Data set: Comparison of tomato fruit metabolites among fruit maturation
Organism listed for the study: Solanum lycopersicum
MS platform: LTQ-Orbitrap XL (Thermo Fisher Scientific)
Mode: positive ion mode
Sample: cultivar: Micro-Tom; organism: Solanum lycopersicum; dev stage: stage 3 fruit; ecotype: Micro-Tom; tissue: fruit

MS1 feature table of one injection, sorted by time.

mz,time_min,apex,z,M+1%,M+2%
195.088,42.45,1.9e5,-,-,-
518.324,42.45,5.0e4,1,33,-
167.013,43.01,6.7e4,-,-,-
611.287,43.04,1.7e5,-,-,-
237.187,43.04,4.6e4,-,-,-
415.211,43.17,5.7e4,1,30,-
235.185,43.27,4.7e4,-,-,-
235.174,43.30,5.3e4,-,-,-
278.248,43.37,4.2e4,-,-,-
235.175,43.63,5.9e4,-,-,-
478.293,43.89,1.2e5,1,24,-
302.305,43.93,7.7e4,1,16,-
235.185,44.03,4.8e4,-,-,-
520.340,44.19,1.8e5,1,26,-
616.177,44.36,1.4e5,1,43,6
200.201,44.36,5.8e4,-,-,-
478.293,44.72,9.5e4,1,24,-
235.185,44.92,5.1e4,-,-,-
520.340,45.02,2.5e5,1,26,-
235.175,45.15,4.6e4,-,-,-
102.091,45.28,3.8e5,-,-,-
235.185,45.47,6.5e4,1,18,-
235.175,45.64,5.8e4,-,-,-
235.185,45.64,4.8e4,-,-,-
195.088,45.71,1.7e5,-,-,-
608.268,45.90,1.4e5,1,22,-
280.263,45.90,5.1e4,1,20,-
195.088,45.93,1.7e5,-,-,-
454.293,46.33,1.1e5,1,20,-
235.185,46.37,4.7e4,-,-,-
235.174,46.56,4.4e4,-,-,-
496.340,46.66,2.8e5,1,25,-
102.091,46.79,3.9e5,-,-,-
433.258,46.89,3.2e5,1,27,-
450.285,47.09,8.5e4,1,22,-
226.217,47.15,1.4e5,1,16,-
235.185,47.31,5.3e4,-,-,-
235.186,47.48,5.0e4,-,-,-
1102.699,47.54,1.6e5,1,39,-
296.258,48.13,4.3e4,-,-,-
522.355,48.13,4.2e4,1,25,-
235.175,48.42,5.1e4,-,-,-
102.091,48.55,3.9e5,-,-,-
378.044,48.79,4.4e4,-,-,-
235.176,48.95,5.6e4,-,-,-
102.091,49.15,3.9e5,-,-,-
235.185,49.25,4.8e4,-,-,-
235.175,49.44,4.3e4,-,-,-
102.091,49.88,3.6e5,-,-,-
195.088,49.88,1.5e5,-,-,-
235.176,50.31,5.6e4,-,-,-
295.227,50.31,5.4e4,-,-,-
102.091,50.51,3.6e5,-,-,-
1101.696,50.51,2.5e5,-,-,-
147.031,50.51,1.1e5,-,-,-
102.091,50.88,3.6e5,-,-,-
247.118,51.04,2.5e5,1,11,-
682.401,51.04,2.4e5,1,30,8
235.185,51.04,4.4e4,-,-,-
235.174,51.04,4.2e4,-,-,-
372.347,51.14,4.6e4,1,29,-
355.284,51.17,5.1e4,1,30,-
235.176,51.20,6.0e4,-,-,-
235.186,51.20,5.0e4,-,-,-
279.159,52.35,4.8e4,-,-,-
149.023,52.38,5.5e4,-,-,-
389.112,52.59,6.3e4,1,39,16
722.505,52.65,5.0e4,1,43,-
710.396,52.76,6.4e4,1,41,-
678.479,52.79,5.2e4,1,46,-
235.186,52.79,4.3e4,-,-,-
235.175,52.86,4.4e4,-,-,-
634.452,52.89,4.7e4,1,34,-
732.547,52.99,8.6e4,1,46,8
688.520,53.09,1.7e5,1,38,8
644.494,53.16,2.5e5,1,35,8
102.091,53.22,3.3e5,-,-,-
600.468,53.25,3.3e5,1,30,6
102.091,53.35,3.2e5,-,-,-
102.091,53.54,3.4e5,-,-,-
283.175,53.54,4.9e4,1,14,-
468.389,53.58,3.7e5,1,27,3
451.363,53.58,4.3e4,1,37,-
235.185,53.61,4.6e4,-,-,-
407.337,53.64,6.2e4,-,-,-
424.363,53.71,2.9e5,1,24,-
239.149,53.74,4.8e4,-,-,-
363.310,53.80,1.2e5,-,-,-
336.311,53.80,6.1e4,-,-,-
319.284,53.80,5.0e4,1,24,-
151.096,53.80,4.9e4,-,-,-
380.337,53.84,1.2e5,1,23,-
195.123,53.84,6.0e4,-,-,-
235.175,53.84,5.1e4,-,-,-
102.091,54.00,3.1e5,-,-,-
487.297,54.14,5.5e4,1,29,-
102.091,54.17,3.2e5,-,-,-
504.323,54.17,5.8e4,1,27,-
327.271,54.68,4.9e4,-,-,-
242.248,54.75,5.4e4,1,19,-
